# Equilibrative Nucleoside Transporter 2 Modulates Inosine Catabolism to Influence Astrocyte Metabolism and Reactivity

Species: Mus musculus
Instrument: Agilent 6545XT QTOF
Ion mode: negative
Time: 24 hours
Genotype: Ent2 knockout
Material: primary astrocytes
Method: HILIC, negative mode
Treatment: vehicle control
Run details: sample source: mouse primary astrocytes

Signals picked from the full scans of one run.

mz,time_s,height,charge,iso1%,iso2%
98.9,8,2.1e4,-,-,-
100.9,8,5.4e3,-,-,-
83.0,8,1.1e3,-,-,-
85.0,8,4.7e2,-,-,-
99.0,21,4.0e2,-,-,-
66.0,43,4.2e2,-,-,-
73.0,46,4.4e2,-,-,-
695.3,49,6.8e2,-,-,-
165.0,49,1.2e3,-,-,-
250.1,49,8.9e2,-,-,-
389.3,50,1.2e4,1,15,-
59.0,50,7.8e3,-,-,-
222.9,50,3.0e3,-,-,-
374.2,50,1.3e3,-,-,-
293.2,50,9.1e2,-,-,-
91.0,50,8.5e2,-,-,-
239.1,50,7.1e2,-,-,-
265.1,51,2.1e3,-,-,-
473.2,51,5.3e2,-,-,-
325.2,51,4.5e2,-,-,-
311.2,51,4.0e2,-,-,-
198.9,53,2.6e3,-,-,-
453.9,53,7.7e2,-,-,-
219.9,53,5.1e2,-,-,-
215.9,54,5.4e3,-,-,-
217.9,54,3.9e3,-,-,-
451.9,54,1.8e3,-,-,-
200.9,54,1.5e3,-,-,-
449.9,54,1.4e3,-,-,-
568.9,54,4.4e2,-,-,-
255.2,55,7.7e3,1,16,-
283.3,55,1.5e3,-,-,-
320.8,55,1.1e3,-,-,-
199.2,55,2.3e3,-,-,-
322.8,55,1.1e3,-,-,-
336.8,56,8.1e2,-,-,-
338.8,56,7.1e2,-,-,-
173.0,57,5.5e2,-,-,-
201.0,57,5.5e2,-,-,-
217.0,59,7.7e2,-,-,-
69.0,69,1.0e4,-,-,-
220.9,74,2.0e4,-,-,-
222.9,74,1.0e4,-,-,-
224.9,74,1.4e3,-,-,-
198.9,74,1.2e3,-,-,-
69.0,74,3.5e3,-,-,-
238.9,74,2.0e3,-,-,-
98.9,75,2.9e6,1,0,-
100.9,75,8.9e5,1,0,-
83.0,75,1.9e5,-,-,-
85.0,75,4.7e4,-,-,-
67.0,75,8.4e3,-,-,-
236.9,75,3.1e3,-,-,-
141.0,75,9.8e2,-,-,-
200.9,75,6.2e2,-,-,-
201.0,75,4.4e2,-,-,-
114.0,75,9.3e3,-,-,-
113.0,75,8.5e2,-,-,-
57.0,75,6.3e2,-,-,-
240.9,75,5.0e2,-,-,-
249.0,76,2.4e3,-,-,-
283.3,76,9.3e2,-,-,-
354.0,76,4.3e2,-,-,-
62.0,76,1.5e4,-,-,-
77.0,76,3.6e3,-,-,-
255.2,76,3.3e3,1,16,-
183.9,76,1.9e3,-,-,-
59.0,76,1.2e3,-,-,-
147.0,76,6.1e2,-,-,-
229.0,77,7.1e3,-,-,-
199.2,77,5.5e3,-,-,-
344.0,77,4.6e3,1,11,-
146.0,77,7.6e2,-,-,-
227.1,77,6.7e2,-,-,-
171.1,77,1.1e3,-,-,-
75.0,78,1.1e4,-,-,-
500.3,78,2.4e3,-,-,-
316.9,78,2.2e3,-,-,-
134.0,78,1.5e3,-,-,-
318.9,78,1.4e3,-,-,-
87.0,84,5.3e2,-,-,-
171.1,86,4.8e2,-,-,-
80.9,88,1.1e3,-,-,-
78.9,89,1.2e3,-,-,-
229.0,89,1.1e3,-,-,-
71.0,89,4.0e2,-,-,-
344.0,90,1.3e3,-,-,-
239.0,91,2.1e4,1,5,6
130.0,92,2.0e3,-,-,-
119.0,92,7.3e2,-,-,-
208.0,92,5.8e2,-,-,-
261.0,92,4.2e2,-,-,-
124.0,92,3.3e3,-,-,-
80.0,93,9.8e2,-,-,-
148.0,93,4.8e2,-,-,-
72.0,93,4.5e2,-,-,-
134.0,101,1.7e3,-,-,-
141.0,103,1.2e3,-,-,-
77.0,108,5.0e2,-,-,-
135.0,110,1.8e3,-,-,-
121.0,111,1.2e3,-,-,-
112.1,111,4.2e2,-,-,-
129.0,111,5.5e2,-,-,-
198.0,113,6.6e3,1,11,-
92.9,113,2.2e3,-,-,-
135.0,113,1.7e3,-,-,-
94.9,113,1.4e3,-,-,-
146.0,113,1.1e3,-,-,-
136.9,113,8.1e2,-,-,-
131.0,113,5.4e2,-,-,-
258.9,114,3.6e3,1,12,-
200.0,114,2.5e3,1,15,-
134.9,114,1.7e3,-,-,-
166.0,114,1.5e3,-,-,-
233.1,114,1.3e3,-,-,-
189.0,114,1.0e3,-,-,-
88.0,114,7.7e2,-,-,-
257.9,114,6.9e2,-,-,-
181.0,114,6.3e2,-,-,-
234.0,114,5.8e2,-,-,-
199.0,115,1.7e3,-,-,-
97.0,115,1.7e3,-,-,-
53.0,117,4.0e2,-,-,-
199.0,126,1.1e3,-,-,-
100.0,127,9.3e2,-,-,-
97.0,127,5.1e2,-,-,-
258.9,127,3.9e3,1,13,10
257.9,127,8.1e2,-,-,-
203.0,127,6.1e2,-,-,-
83.0,128,1.5e4,1,4,30
146.0,128,1.9e3,-,-,-
67.0,128,7.7e2,-,-,-
136.9,128,4.8e2,-,-,-
98.9,128,2.3e5,1,0,25
92.9,128,2.1e3,-,-,-
232.9,128,5.3e2,-,-,-
134.9,129,1.3e3,-,-,-
94.9,129,1.1e3,-,-,-
118.0,130,4.3e2,-,-,-
157.0,130,1.1e3,-,-,-
175.1,130,5.1e2,-,-,-
219.0,131,4.7e2,-,-,-
257.9,132,4.4e2,-,-,-
164.1,133,8.0e2,-,-,-
203.1,134,4.3e2,-,-,-
89.0,136,9.0e2,-,-,-
355.1,141,5.1e2,-,-,-
159.1,142,1.6e3,-,-,-
260.1,142,5.0e3,1,9,-
216.1,142,2.3e3,-,-,-
329.1,144,4.5e2,-,-,-
218.1,144,1.6e3,-,-,-
59.0,145,4.9e2,-,-,-
130.1,146,2.1e3,-,-,-
154.9,146,4.7e2,-,-,-
141.0,146,7.2e2,-,-,-
65.0,146,6.7e2,-,-,-
72.0,148,1.5e3,-,-,-
236.0,149,5.3e2,-,-,-
89.0,149,4.1e2,-,-,-
214.0,150,5.4e4,1,6,23
72.0,150,7.3e2,-,-,-
199.0,150,5.7e2,-,-,-
451.0,150,5.3e2,-,-,-
140.0,150,5.0e2,-,-,-
153.0,150,4.5e2,-,-,-
197.0,150,1.8e3,-,-,-
117.0,150,9.6e2,-,-,-
134.1,151,5.9e2,-,-,-
151.0,152,3.3e3,-,-,-
134.1,153,5.0e2,-,-,-
328.0,153,9.5e3,1,9,-
219.0,153,1.2e3,-,-,-
334.1,153,8.7e2,-,-,-
148.0,154,8.4e2,-,-,-
212.0,154,6.7e2,-,-,-
237.1,155,3.3e3,-,-,-
128.0,155,8.3e3,-,-,-
146.0,155,6.1e2,-,-,-
74.0,155,5.0e2,-,-,-
77.0,156,1.4e3,-,-,-
117.0,156,5.2e2,-,-,-
173.0,158,5.1e2,-,-,-
121.0,159,3.1e3,-,-,-
165.0,161,1.1e3,-,-,-
77.0,161,2.1e3,-,-,-
73.0,163,3.9e2,-,-,-
249.0,164,1.4e3,-,-,-
190.0,166,5.8e2,-,-,-
146.0,169,1.5e3,-,-,-
271.0,169,2.1e3,-,-,-
352.1,172,3.1e3,-,-,-
206.0,172,5.7e2,-,-,-
141.0,172,4.2e2,-,-,-
249.0,173,1.9e3,-,-,-
180.1,176,7.7e2,-,-,-
116.1,178,1.0e3,-,-,-
85.0,178,4.4e2,-,-,-
271.0,179,2.1e3,-,-,-
237.1,181,1.1e3,-,-,-
128.0,183,4.8e3,-,-,-
499.0,183,4.1e2,-,-,-
124.0,184,1.2e5,1,2,3
80.0,184,4.5e4,1,1,4
249.0,184,3.1e3,-,-,-
217.0,188,1.4e3,-,-,-
114.1,189,9.4e2,-,-,-
181.1,189,9.3e2,-,-,-
201.0,189,9.0e2,-,-,-
154.9,189,6.8e2,-,-,-
173.0,190,1.0e3,-,-,-
187.1,192,5.3e2,-,-,-
95.0,194,8.7e2,-,-,-
350.9,195,7.7e2,-,-,-
119.0,195,3.7e3,-,-,-
392.9,195,3.4e3,-,-,-
294.9,195,1.8e3,-,-,-
546.8,195,7.8e2,-,-,-
141.0,196,2.4e3,-,-,-
490.9,196,2.1e3,-,-,-
115.0,196,1.5e3,-,-,-
394.9,196,9.7e2,-,-,-
159.0,196,8.6e2,-,-,-
644.8,196,6.7e2,-,-,-
492.9,196,6.9e2,-,-,-
742.8,196,6.7e2,-,-,-
588.8,197,3.7e3,-,-,-
590.8,197,1.7e3,-,-,-
508.9,197,1.4e3,-,-,-
840.7,197,5.0e2,-,-,-
408.9,197,4.9e3,1,8,24
784.8,197,4.5e3,1,16,-
506.9,197,4.3e3,-,-,-
310.9,197,3.0e3,-,-,-
312.9,197,5.8e2,-,-,-
686.8,198,6.0e3,1,11,-
688.8,198,2.5e3,1,13,20
788.8,198,5.4e2,-,-,-
952.7,198,4.1e2,1,93,-
604.9,198,2.5e3,-,-,-
786.8,198,2.5e3,-,-,-
606.9,198,9.2e2,-,-,-
1082.7,199,4.9e2,-,-,-
507.9,199,4.1e2,-,-,-
744.8,200,2.4e4,-,-,-
882.8,200,3.5e3,1,22,-
982.7,200,3.1e3,-,-,-
984.7,200,8.3e2,-,-,-
143.0,200,5.0e2,-,-,-
787.8,200,4.1e2,-,-,-
884.8,200,2.2e3,1,18,-
1079.7,200,5.4e2,-,-,-
1081.7,200,4.1e2,-,-,-
980.7,201,3.7e3,1,25,-
1177.7,201,4.2e2,-,-,-
983.7,201,5.8e2,-,-,-
1178.7,202,9.5e2,1,33,-
1078.7,202,1.5e3,-,-,-
157.0,203,4.0e5,-,-,-
1080.7,203,1.5e3,-,-,-
1276.7,203,6.2e2,-,-,-
886.8,203,5.3e2,-,-,-
646.9,204,5.3e4,-,-,-
159.0,204,1.8e4,-,-,-
1274.7,204,5.4e2,1,55,-
842.8,205,1.6e4,-,-,-
648.9,206,1.8e4,-,-,-
1176.7,206,8.0e2,-,-,-
257.0,206,3.0e3,-,-,-
746.8,207,1.5e4,-,-,-
158.0,207,1.1e4,-,-,-
748.8,207,2.2e3,-,-,-
744.9,208,3.6e4,-,-,-
354.9,208,1.6e4,-,-,-
61.0,208,6.1e2,-,-,-
255.0,209,2.7e4,1,5,-
942.8,209,4.7e3,-,-,-
60.0,209,2.6e3,-,-,-
1041.8,209,7.3e2,-,-,-
1010.8,209,4.1e2,1,82,-
1039.8,210,1.2e3,-,-,-
355.9,210,1.0e3,-,-,-
745.9,210,3.3e3,-,-,-
1088.8,211,4.7e2,1,86,-
160.0,211,7.0e2,-,-,-
1237.7,211,4.9e2,-,-,-
452.9,212,2.0e4,-,-,-
647.9,212,4.0e3,-,-,-
943.8,212,8.5e2,-,-,-
1235.7,212,6.5e2,-,-,-
1139.8,212,4.0e2,1,114,-
844.8,213,9.2e3,1,14,18
940.8,213,7.9e3,-,-,-
843.8,213,2.2e3,-,-,-
1334.7,213,5.3e2,1,61,-
352.9,213,1.1e5,1,4,-
454.9,213,1.4e3,-,-,-
944.8,213,1.1e3,-,-,-
356.9,213,8.7e2,-,-,-
453.9,214,1.4e3,-,-,-
1236.7,214,1.1e3,-,-,-
1137.8,214,6.9e2,-,-,-
118.1,214,5.5e2,-,-,-
1038.8,214,3.0e3,-,-,-
941.8,214,1.4e3,-,-,-
1138.8,214,1.2e3,-,-,-
548.9,215,4.7e4,1,7,27
842.8,215,1.8e4,-,-,-
1234.7,215,7.5e2,-,-,-
990.8,215,4.4e2,-,-,-
1284.7,215,4.1e2,1,94,-
450.9,215,1.0e5,1,5,-
1040.8,215,2.6e3,-,-,-
1186.7,215,5.3e2,1,81,-
59.0,216,1.8e5,-,-,-
1136.8,216,1.2e3,-,-,-
964.8,219,7.2e2,-,-,-
88.0,220,1.1e3,-,-,-
1120.8,220,4.7e2,1,60,-
130.1,220,4.3e2,-,-,-
108.0,220,4.2e2,-,-,-
866.8,221,7.1e2,-,-,-
826.9,221,6.3e3,1,15,-
828.9,221,2.5e3,-,-,-
924.8,221,2.4e3,1,22,-
1022.8,221,1.1e3,-,-,-
1024.8,221,8.6e2,-,-,-
768.8,221,6.6e2,-,-,-
1062.7,221,4.4e2,-,-,-
1122.8,221,4.0e2,-,-,-
434.9,222,3.5e4,1,6,14
337.0,222,3.5e4,1,4,9
532.9,222,1.5e4,1,8,23
630.9,222,1.3e4,1,9,26
728.9,222,1.1e4,1,12,-
730.9,222,3.6e3,-,-,-
670.8,222,7.0e2,-,-,-
572.9,222,6.6e2,-,-,-
239.0,222,2.1e4,1,3,4
516.9,222,1.4e4,1,8,13
614.9,222,1.2e4,1,10,20
712.9,222,9.1e3,1,10,29
810.9,222,5.4e3,1,14,-
794.9,222,5.1e3,-,-,-
908.9,222,2.1e3,-,-,-
812.9,222,2.1e3,-,-,-
910.9,222,9.8e2,-,-,-
392.9,222,5.3e2,-,-,-
321.0,223,4.8e4,1,4,4
419.0,223,3.7e4,1,6,8
501.0,223,2.2e4,1,8,8
599.0,223,1.5e4,-,-,-
681.0,223,1.4e4,-,-,-
696.9,223,9.9e3,-,-,-
403.0,223,6.7e4,1,5,4
665.0,223,2.8e4,1,8,9
583.0,223,2.0e4,1,9,10
763.0,223,9.0e3,-,-,-
926.9,223,2.4e3,1,21,22
765.0,223,1.4e3,-,-,-
1008.9,223,1.3e3,-,-,-
361.0,223,9.6e2,-,-,-
868.8,223,8.6e2,-,-,-
1032.9,223,6.1e2,-,-,-
141.0,224,8.5e5,1,3,-
223.0,224,9.4e4,1,3,1
567.0,224,4.1e4,1,8,4
485.0,224,4.0e4,1,7,4
747.0,224,1.7e4,1,11,-
829.0,224,7.5e3,1,14,11
911.0,224,3.4e3,1,21,-
852.9,224,1.0e3,-,-,-
97.0,224,6.1e2,-,-,-
1091.0,224,4.8e2,-,-,-
649.0,224,5.1e4,1,9,4
731.0,224,3.5e4,1,12,6
345.0,224,2.4e3,-,-,-
993.0,224,2.0e3,1,22,-
1075.0,224,9.1e2,-,-,-
1157.0,224,5.7e2,-,-,-
1026.0,224,4.3e2,-,-,-
305.0,225,2.1e5,1,4,1
813.0,225,1.4e4,1,14,6
895.0,225,5.6e3,1,18,11
977.0,225,3.6e3,1,23,-
1059.0,225,1.3e3,1,34,-
1141.0,225,7.6e2,-,-,-
1239.0,225,4.8e2,-,-,-
387.0,225,2.7e5,1,6,1
469.0,225,1.3e5,1,7,1
551.0,225,9.3e4,1,8,1
633.0,225,8.3e4,1,9,2
715.0,225,5.4e4,1,11,2
797.0,225,1.7e4,1,12,3
879.0,225,5.2e3,1,18,-
961.0,225,2.4e3,1,28,-
985.0,225,1.0e3,-,-,-
903.0,225,9.7e2,-,-,-
1043.0,225,7.7e2,-,-,-
1067.0,225,5.1e2,-,-,-
